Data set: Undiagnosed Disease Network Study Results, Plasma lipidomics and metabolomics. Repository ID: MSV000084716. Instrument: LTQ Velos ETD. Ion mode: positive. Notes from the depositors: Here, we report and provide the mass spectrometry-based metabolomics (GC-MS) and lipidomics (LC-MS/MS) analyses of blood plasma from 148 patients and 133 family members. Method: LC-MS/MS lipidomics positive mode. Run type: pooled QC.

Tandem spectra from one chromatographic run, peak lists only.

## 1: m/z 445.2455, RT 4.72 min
315.245(34)
333.082(72)
341.089(47)
357.258(23)
362.914(64)
371.227(22)
385.036(109)
386.948(92)
399.311(49)
404.392(23)
409.320(111)
427.289(313)
429.047(1000)
429.943(40)

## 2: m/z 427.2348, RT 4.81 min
185.076(826)
203.117(177)
239.136(43)
269.173(177)
287.164(49)
297.201(338)
313.276(60)
315.177(1000)
334.052(496)
334.774(68)
345.112(193)
353.233(42)
367.002(81)
369.072(131)
391.185(69)
409.197(630)
410.342(448)
417.972(62)

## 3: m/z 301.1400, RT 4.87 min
240.233(901)
255.305(24)
259.719(20)
283.151(50)
301.136(1000)

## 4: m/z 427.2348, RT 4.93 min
185.073(699)
203.116(187)
269.209(150)
287.256(54)
295.249(38)
297.264(230)
313.245(51)
315.201(1000)
334.051(305)
334.871(80)
345.053(117)
367.049(153)
368.990(84)
381.151(34)
391.270(70)
408.735(40)
409.403(355)
410.303(344)

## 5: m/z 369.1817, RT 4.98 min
135.158(93)
147.164(72)
161.116(120)
175.121(43)
189.229(93)
203.172(76)
215.230(42)
229.213(50)
233.277(99)
243.183(141)
257.223(103)
259.316(97)
273.265(47)
287.241(107)
309.113(50)
313.134(1000)
327.090(67)
351.084(64)

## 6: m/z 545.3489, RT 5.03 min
377.154(165)
445.026(91)
450.221(203)
462.848(107)
472.922(127)
478.215(1000)
478.846(500)
482.465(189)
485.052(379)
487.137(380)
488.071(832)
489.039(183)
495.321(391)
500.867(100)
509.287(83)
526.442(171)
527.491(762)
528.522(122)

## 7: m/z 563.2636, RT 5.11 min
93.895(280)
102.127(1000)
107.016(378)
128.953(500)
133.086(467)
234.849(425)
302.161(385)
304.838(320)
325.981(330)
371.160(757)
382.125(320)
435.447(326)
436.847(338)

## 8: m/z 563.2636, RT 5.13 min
447.226(120)
471.182(127)
477.749(149)
479.035(130)
481.018(422)
488.723(130)
497.193(191)
502.983(394)
504.052(276)
505.187(411)
507.265(757)
519.010(238)
527.227(168)
531.309(164)
544.507(354)
545.370(1000)
554.421(224)
557.050(265)

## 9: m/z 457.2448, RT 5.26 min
156.143(305)
252.959(44)
309.168(49)
341.331(89)
343.185(161)
356.776(163)
372.209(73)
374.954(102)
389.915(78)
397.012(313)
399.055(361)
399.927(61)
411.340(55)
412.687(65)
421.442(89)
438.407(159)
439.334(1000)
440.307(53)

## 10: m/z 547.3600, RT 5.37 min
262.283(41)
273.783(37)
371.080(71)
462.471(37)
465.068(37)
480.067(36)
487.139(177)
488.273(47)
489.187(45)
499.027(122)
505.138(49)
511.096(67)
527.787(41)
528.693(278)
529.429(862)
530.328(1000)
538.641(89)
540.917(58)

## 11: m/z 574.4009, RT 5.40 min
349.903(76)
488.494(112)
489.384(57)
492.130(76)
493.035(77)
502.348(65)
503.238(70)
507.510(1000)
508.579(59)
514.065(137)
515.141(99)
516.301(70)
517.271(106)
555.654(194)
556.438(408)
557.326(253)
565.396(80)
566.294(85)

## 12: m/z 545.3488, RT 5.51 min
214.778(241)
335.288(158)
357.212(166)
400.281(360)
426.421(261)
444.862(966)
446.387(364)
459.399(1000)
462.901(116)
473.188(166)
478.391(858)
485.223(334)
487.144(359)
504.221(213)
526.371(157)
527.441(805)
535.420(175)
543.308(207)

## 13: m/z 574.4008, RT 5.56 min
291.209(141)
400.865(130)
416.295(171)
473.828(115)
481.129(893)
481.983(201)
487.364(146)
488.415(429)
492.942(139)
507.484(134)
511.956(142)
514.013(230)
529.648(114)
555.332(402)
556.369(1000)
557.461(383)
565.617(171)
574.403(612)

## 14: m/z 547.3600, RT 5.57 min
177.004(24)
252.069(36)
262.233(43)
291.267(22)
386.263(25)
403.251(53)
446.694(71)
464.845(23)
487.317(165)
488.513(65)
489.317(40)
498.813(46)
502.559(30)
511.506(42)
528.657(393)
529.397(1000)
530.327(920)
538.083(161)

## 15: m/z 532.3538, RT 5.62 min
319.108(44)
375.172(1000)
431.234(821)
487.297(305)
532.354(64)

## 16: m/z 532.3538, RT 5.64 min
431.216(247)
487.304(1000)

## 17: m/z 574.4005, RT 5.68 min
102.067(307)
124.080(122)
133.086(1000)
146.093(75)
155.099(83)
177.112(385)
199.125(68)
231.221(68)
272.061(59)
324.825(55)
352.851(51)
354.922(56)
372.318(63)
377.193(101)
431.174(67)
443.859(59)
513.793(54)
534.354(53)

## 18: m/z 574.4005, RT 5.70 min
366.718(187)
367.679(66)
381.410(89)
400.652(70)
410.788(61)
422.484(58)
433.930(93)
444.677(71)
467.032(64)
488.401(91)
520.545(828)
524.710(1000)
548.328(84)
555.559(84)
556.470(258)
557.519(100)
559.347(118)
565.982(139)

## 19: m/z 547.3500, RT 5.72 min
262.233(33)
265.143(25)
284.243(20)
323.766(22)
371.172(29)
447.266(47)
475.247(74)
487.122(119)
488.415(34)
490.879(23)
503.120(31)
528.530(163)
529.417(1000)
530.348(757)
538.205(438)
538.946(146)

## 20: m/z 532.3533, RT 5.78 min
319.109(39)
375.172(1000)
431.234(855)
487.297(294)
532.355(57)

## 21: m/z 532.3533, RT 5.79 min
431.153(224)
487.234(1000)
515.289(31)

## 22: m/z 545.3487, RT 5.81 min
173.221(135)
210.867(137)
228.214(128)
257.206(107)
291.279(339)
309.318(42)
322.209(131)
339.287(121)
463.141(51)
469.047(53)
483.360(107)
486.197(98)
503.507(179)
504.211(174)
510.414(235)
526.360(1000)
527.492(723)

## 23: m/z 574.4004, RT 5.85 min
243.128(70)
377.279(45)
381.376(96)
411.020(69)
424.986(49)
466.426(109)
468.160(77)
487.266(73)
488.345(322)
503.428(49)
514.152(154)
520.415(229)
524.816(362)
528.168(83)
555.466(215)
556.411(1000)
557.380(355)
565.589(61)

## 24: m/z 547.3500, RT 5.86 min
198.864(38)
375.221(35)
403.261(38)
423.400(35)
431.266(34)
454.982(40)
464.563(37)
487.108(205)
488.199(45)
493.438(57)
503.005(50)
511.399(42)
512.566(51)
528.525(195)
529.386(1000)
530.353(991)
538.205(573)
538.934(251)

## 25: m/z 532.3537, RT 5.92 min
431.190(240)
487.215(1000)
487.843(29)
515.274(462)

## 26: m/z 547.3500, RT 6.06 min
280.306(40)
317.137(38)
335.304(118)
389.166(44)
404.445(45)
480.847(41)
485.410(38)
487.378(231)
488.350(116)
489.194(60)
503.073(82)
528.526(293)
529.425(1000)
530.345(926)
531.361(54)
532.824(86)
538.113(54)
538.755(95)

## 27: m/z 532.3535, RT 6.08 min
319.109(43)
375.172(1000)
431.234(852)
487.296(312)
532.354(48)

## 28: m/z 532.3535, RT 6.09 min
431.215(248)
487.294(1000)
487.956(26)
515.372(32)

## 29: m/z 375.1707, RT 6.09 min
263.046(463)
319.109(1000)
375.172(589)

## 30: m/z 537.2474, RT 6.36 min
94.890(199)
103.075(219)
133.085(440)
149.044(275)
169.945(217)
254.915(201)
273.026(538)
281.052(820)
282.050(1000)
299.063(374)
300.063(341)
339.250(953)
340.254(839)
361.272(195)
415.042(241)
416.033(446)
435.200(212)
479.194(306)

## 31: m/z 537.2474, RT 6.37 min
281.139(98)
313.316(69)
339.192(213)
340.223(309)
379.277(71)
405.190(93)
443.793(85)
444.488(78)
477.190(159)
479.233(1000)
493.383(74)
501.489(135)
504.226(163)
518.466(258)
519.384(872)
520.104(839)
528.168(454)
528.985(137)

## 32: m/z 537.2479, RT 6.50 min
255.246(105)
281.192(62)
282.045(76)
340.287(59)
409.343(61)
437.104(94)
454.914(55)
477.268(223)
479.189(1000)
479.931(39)
501.582(135)
504.060(150)
505.261(43)
518.470(122)
519.574(482)
520.236(466)
528.167(403)
528.914(59)

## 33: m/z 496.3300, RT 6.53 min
104.067(100)
105.062(38)
184.034(401)
185.044(143)
186.029(65)
476.315(44)
477.343(925)
478.305(1000)
479.294(29)

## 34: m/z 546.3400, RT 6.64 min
104.107(410)
105.110(116)
184.073(1000)
185.077(312)
186.077(123)
527.332(116)
528.334(67)
546.345(233)

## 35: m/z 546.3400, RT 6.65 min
184.053(229)
185.066(62)
527.371(1000)
528.324(281)
529.333(96)

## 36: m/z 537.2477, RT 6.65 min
90.063(62)
102.067(194)
124.080(134)
131.071(47)
133.086(1000)
134.089(109)
146.094(73)
147.066(46)
155.099(69)
177.112(305)
178.116(52)
255.015(34)
281.052(121)
282.052(101)
300.851(31)
359.428(33)
396.254(43)
526.828(35)

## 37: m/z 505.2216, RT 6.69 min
361.367(26)
362.398(40)
363.287(57)
364.344(69)
385.370(54)
404.677(35)
407.254(170)
420.389(35)
434.221(46)
444.374(32)
445.260(317)
446.294(85)
459.479(47)
468.404(159)
469.471(229)
486.438(312)
487.375(1000)
488.339(443)

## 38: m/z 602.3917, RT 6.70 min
494.279(48)
502.947(1000)
532.128(43)
542.329(55)
543.284(40)
544.393(714)
545.122(20)
584.576(59)
585.454(209)
594.194(35)

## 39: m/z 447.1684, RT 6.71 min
159.152(63)
177.060(78)
215.152(141)
216.167(55)
223.067(201)
240.984(47)
259.015(314)
260.091(39)
271.175(40)
272.264(72)
279.050(258)
280.117(86)
335.086(438)
336.125(259)
391.124(1000)
392.103(438)
429.316(86)
430.324(50)

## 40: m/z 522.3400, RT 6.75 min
184.117(221)
185.093(67)
503.402(1000)
504.296(189)

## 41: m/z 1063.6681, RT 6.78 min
104.107(669)
125.000(37)
184.073(1000)
258.110(35)
483.248(103)
484.251(137)
485.254(75)
502.329(95)
520.339(406)
526.329(86)
542.322(24)
543.325(33)
544.339(415)

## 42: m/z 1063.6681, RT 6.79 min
483.294(42)
484.253(50)
485.332(21)
502.353(118)
520.344(741)
520.998(26)
526.343(123)
534.370(67)
542.369(201)
543.359(269)
544.314(1000)
545.046(28)
558.385(63)
623.439(279)
647.466(289)
1004.747(22)

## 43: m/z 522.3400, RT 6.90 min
184.025(314)
185.056(105)
186.053(55)
502.350(46)
503.328(599)
504.303(1000)
504.938(25)

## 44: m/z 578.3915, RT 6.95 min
147.063(146)
165.142(158)
183.162(53)
193.140(47)
211.124(95)
265.254(62)
279.223(89)
349.357(99)
403.221(84)
421.383(102)
520.350(1000)
523.425(65)
535.168(58)
541.429(168)
542.483(68)
559.464(866)
560.452(605)
561.415(69)

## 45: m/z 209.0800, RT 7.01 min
139.115(21)
149.027(1000)
167.008(509)
190.956(881)

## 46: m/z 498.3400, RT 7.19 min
104.107(67)
184.073(1000)
185.077(385)
186.077(259)
480.335(30)
498.344(28)

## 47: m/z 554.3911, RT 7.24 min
96.871(138)
104.106(387)
133.085(379)
184.072(281)
249.230(159)
255.231(1000)
261.052(132)
326.773(173)
381.909(165)
462.282(193)
487.555(138)
496.009(153)
498.234(275)
507.475(164)
518.345(138)
518.395(143)
520.668(149)

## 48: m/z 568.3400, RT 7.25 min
104.107(404)
146.982(54)
509.263(1000)
568.337(142)

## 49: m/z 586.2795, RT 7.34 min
339.302(49)
340.202(54)
351.218(57)
361.224(112)
367.259(31)
368.193(31)
526.323(23)
527.394(55)
528.222(1000)
528.855(22)
550.374(49)
551.385(44)
567.496(140)
568.442(217)
569.492(71)

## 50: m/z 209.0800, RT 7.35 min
149.020(1000)
167.027(491)
189.903(26)
191.026(737)

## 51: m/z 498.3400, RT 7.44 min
104.107(391)
105.110(125)
124.999(21)
184.073(1000)
185.077(353)
186.077(184)
315.280(21)
479.331(41)
480.335(62)
498.345(91)

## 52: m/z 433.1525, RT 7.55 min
159.058(23)
215.177(103)
223.054(89)
244.990(80)
271.214(111)
279.108(273)
321.062(241)
335.173(761)
377.098(1000)
377.805(29)
415.394(21)
433.152(301)

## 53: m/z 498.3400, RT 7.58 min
104.107(422)
105.110(144)
125.000(22)
184.073(1000)
185.077(363)
186.077(245)
315.279(22)
479.333(24)
480.334(74)
498.345(125)

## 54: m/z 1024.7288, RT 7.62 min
104.107(582)
105.110(21)
125.000(23)
184.073(1000)
185.077(36)
258.110(32)
478.329(97)
496.340(504)
497.343(98)
511.389(92)
529.399(504)
530.402(103)

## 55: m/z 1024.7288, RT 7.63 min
478.372(133)
496.368(838)
510.383(66)
511.426(155)
528.558(40)
529.425(1000)
530.178(20)
543.456(68)
599.468(299)
631.943(25)
632.564(300)

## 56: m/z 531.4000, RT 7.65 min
104.107(465)
105.110(127)
106.111(21)
184.073(1000)
185.077(341)
186.077(201)
512.391(70)
513.395(140)
531.405(615)

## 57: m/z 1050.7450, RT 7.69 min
104.107(582)
125.000(28)
184.073(1000)
185.077(32)
258.110(33)
504.345(88)
511.388(91)
522.356(454)
523.358(98)
529.399(473)
530.402(89)

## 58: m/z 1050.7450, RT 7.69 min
504.309(158)
511.385(161)
522.330(1000)
523.298(31)
528.596(69)
529.369(996)
530.065(25)
536.318(72)
543.405(76)
625.432(330)
632.475(339)
991.669(21)

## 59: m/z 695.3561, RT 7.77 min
184.056(230)
307.334(662)
308.254(143)
544.464(128)
555.842(890)
592.227(103)
606.186(200)
636.376(93)
637.381(341)
639.161(120)
648.723(135)
656.897(111)
663.608(165)
676.162(121)
677.531(1000)
678.412(994)
679.581(204)
686.865(350)

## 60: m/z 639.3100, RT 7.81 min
337.023(36)
338.027(32)
339.028(20)
393.086(56)
394.089(91)
395.091(72)
470.120(23)
471.123(32)
525.179(29)
526.183(178)
527.186(312)
581.247(21)
582.245(312)
583.248(1000)
639.311(160)

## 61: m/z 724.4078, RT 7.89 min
432.930(21)
511.406(24)
560.235(21)
585.360(22)
621.364(34)
637.519(135)
638.349(1000)
665.411(41)
690.183(36)
706.761(85)
707.542(79)
714.967(121)
715.624(54)

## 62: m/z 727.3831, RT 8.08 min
313.120(68)
325.914(20)
369.182(382)
525.170(34)
557.206(199)
613.268(817)
614.273(86)
669.330(1000)
670.340(105)

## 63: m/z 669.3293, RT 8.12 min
181.026(165)
189.031(29)
227.047(29)
245.094(75)
283.109(116)
313.120(296)
339.172(29)
353.188(24)
369.182(1000)
383.198(33)
501.144(40)
557.206(534)
613.268(971)
669.331(451)

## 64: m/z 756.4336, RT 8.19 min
295.721(21)
313.339(20)
341.766(31)
635.014(71)
653.091(41)
669.400(1000)
696.493(29)
703.381(26)
738.698(36)
739.587(41)
746.406(26)
747.301(519)
747.989(112)

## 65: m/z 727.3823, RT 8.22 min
145.965(42)
177.173(42)
264.161(49)
334.405(44)
340.940(48)
369.182(299)
496.223(49)
557.205(187)
613.267(794)
669.330(1000)

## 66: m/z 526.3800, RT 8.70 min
104.107(43)
184.073(1000)
185.077(373)
186.077(277)
508.368(40)
526.376(131)

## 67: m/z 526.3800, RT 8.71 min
184.032(985)
185.030(392)
186.035(203)
327.265(21)
506.358(37)
507.380(480)
508.346(1000)
509.380(81)

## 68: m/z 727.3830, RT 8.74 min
327.352(313)
546.403(231)
573.317(155)
623.639(128)
624.354(239)
641.856(212)
644.655(199)
645.387(252)
650.646(110)
656.700(200)
667.158(728)
668.375(550)
669.398(1000)
671.502(157)
691.442(404)
709.383(573)
710.252(246)
718.240(240)

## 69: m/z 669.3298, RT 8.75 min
181.026(184)
189.031(29)
227.047(30)
245.094(74)
283.109(121)
313.120(312)
339.172(29)
353.188(27)
369.182(1000)
383.198(33)
501.143(40)
557.206(562)
613.268(950)
669.331(427)

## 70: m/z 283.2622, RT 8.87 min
81.107(74)
89.034(217)
109.121(66)
123.103(61)
133.137(292)
155.090(53)
163.154(59)
167.164(53)
177.194(245)
209.140(65)
223.083(217)
227.112(78)
237.272(165)
239.173(97)
241.182(58)
247.299(254)
265.254(1000)
266.238(272)

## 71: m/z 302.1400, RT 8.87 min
245.078(13)
284.267(21)
302.143(1000)

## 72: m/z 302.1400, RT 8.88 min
240.286(22)
283.349(124)
284.229(1000)
285.274(350)

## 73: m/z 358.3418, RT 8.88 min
112.994(856)
122.031(863)
122.162(970)
137.090(788)
149.898(846)
242.941(1000)

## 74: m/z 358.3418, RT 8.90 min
173.063(194)
191.088(255)
255.164(321)
260.007(166)
266.302(511)
270.113(446)
279.147(209)
283.198(176)
297.186(180)
298.040(334)
299.264(269)
301.142(221)
302.258(246)
326.311(155)
327.177(208)
340.294(1000)
341.243(930)
349.187(183)
